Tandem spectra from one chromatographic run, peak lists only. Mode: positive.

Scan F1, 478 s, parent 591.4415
mass_to_charge = [411.3728,412.3756,413.3801,429.3835,589.4440,591.4494];
intensity = [0.815,0.259,0.033,0.031,1.000,0.068];

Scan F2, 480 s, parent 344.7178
mass_to_charge = [105.0356,106.0398,159.0005,163.0795,164.0812];
intensity = [1.000,0.145,0.049,0.981,0.106];

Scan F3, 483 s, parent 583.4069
mass_to_charge = [89.0624,117.0925,133.0880,175.1365,177.1158,221.1453,267.1638,285.2864,331.2190,337.1127,371.2403,505.3412,567.4592,580.3913,580.8995,581.3123,581.3962,583.4078];
intensity = [0.035,0.013,0.055,0.007,0.018,0.009,0.019,0.009,0.006,0.009,0.007,0.005,0.006,0.013,0.008,0.009,0.025,1.000];

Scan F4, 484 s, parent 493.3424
mass_to_charge = [89.0615,133.0885,283.1837,363.1789,365.1989,383.1444,439.2063,440.2067,441.2210,449.3141,450.3179,451.3190,467.3248,490.3981,491.2867,491.3436,491.4790,493.3416];
intensity = [0.052,0.029,0.028,0.036,0.057,0.029,0.137,0.026,0.114,0.295,0.124,0.028,0.056,0.045,0.032,0.208,0.032,1.000];

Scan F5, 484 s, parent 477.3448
mass_to_charge = [85.1036,89.0624,107.0875,109.1046,121.1008,135.1162,159.1239,163.0781,251.0529,307.1163,308.1219,337.2152,363.1800,364.1887,443.3637,474.3549,475.3442,477.3453];
intensity = [0.016,0.017,0.014,0.016,0.014,0.019,0.015,0.015,0.140,0.159,0.033,0.023,0.149,0.017,0.026,0.024,0.072,1.000];

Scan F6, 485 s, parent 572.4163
mass_to_charge = [117.0937,175.1376,233.1817,261.1166,313.2050,337.1122,338.1157,365.1477,389.2603,393.3641,447.2984,505.3446,519.2583,563.3945,569.3839,569.4071,569.8863,570.4034];
intensity = [0.240,0.148,0.084,0.579,0.090,1.000,0.155,0.250,0.117,0.054,0.081,0.049,0.053,0.050,0.219,0.239,0.100,0.098];

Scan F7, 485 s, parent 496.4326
mass_to_charge = [89.0620,133.0885,135.1179,177.1167,261.1141,329.0937,337.2114,365.2008,385.1593,386.1625,393.2015,441.2211,442.2211,479.3694,493.3445,494.3476,494.4133,496.4292];
intensity = [0.109,0.160,0.053,0.045,0.263,0.065,0.048,0.297,0.291,0.074,0.056,1.000,0.172,0.064,0.495,0.227,0.096,0.057];

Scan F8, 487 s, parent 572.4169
mass_to_charge = [117.0939,175.1358,233.0819,261.1160,262.1158,313.2048,337.1131,338.1115,365.1448,389.2600,447.3036,505.3409,563.3885,569.3884,569.4130,569.4745,569.8804,570.4187];
intensity = [0.391,0.168,0.073,0.718,0.080,0.107,1.000,0.107,0.313,0.192,0.158,0.203,0.120,0.329,0.389,0.080,0.116,0.214];

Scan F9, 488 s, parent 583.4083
mass_to_charge = [117.0934,175.1384,267.1639,313.2052,389.2611,447.3050,580.3998,580.8990,581.4031,583.4081];
intensity = [0.009,0.006,0.008,0.005,0.006,0.006,0.008,0.006,0.008,1.000];

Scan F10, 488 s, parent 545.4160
mass_to_charge = [119.0882,137.1356,156.1417,233.0836,234.0887,283.2697,284.1342,337.1118,338.1173,542.3668,542.4151,542.4514,543.3463,543.3949,545.4159];
intensity = [0.018,0.014,0.018,0.083,0.015,0.013,0.015,0.376,0.080,0.019,0.018,0.021,0.055,0.105,1.000];

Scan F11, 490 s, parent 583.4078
mass_to_charge = [117.0925,180.9930,235.0035,236.0092,244.9897,263.0014,264.0041,267.1631,337.1127,389.2589,447.3029,563.3870,580.3898,580.8995,581.3805,581.4130,583.4074];
intensity = [0.008,0.012,0.008,0.006,0.007,0.023,0.010,0.011,0.005,0.008,0.009,0.006,0.008,0.009,0.006,0.007,1.000];

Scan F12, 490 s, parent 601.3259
mass_to_charge = [177.0322,179.0715,259.0400,315.1041,316.1069,365.1435,443.1907,471.1879,472.1891,499.2541,500.2580,501.2701,527.2505,528.2545,545.2614,546.2646,599.4289,601.3257];
intensity = [0.022,0.118,0.140,0.344,0.056,0.019,0.038,0.090,0.023,0.099,0.031,0.042,0.146,0.046,0.157,0.045,0.024,1.000];

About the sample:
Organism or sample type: Homo sapiens
Instrument: impact
Preparation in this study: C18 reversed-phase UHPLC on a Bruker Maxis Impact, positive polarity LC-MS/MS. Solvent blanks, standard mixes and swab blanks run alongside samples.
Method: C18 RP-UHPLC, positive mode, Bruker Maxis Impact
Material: Stool
Title: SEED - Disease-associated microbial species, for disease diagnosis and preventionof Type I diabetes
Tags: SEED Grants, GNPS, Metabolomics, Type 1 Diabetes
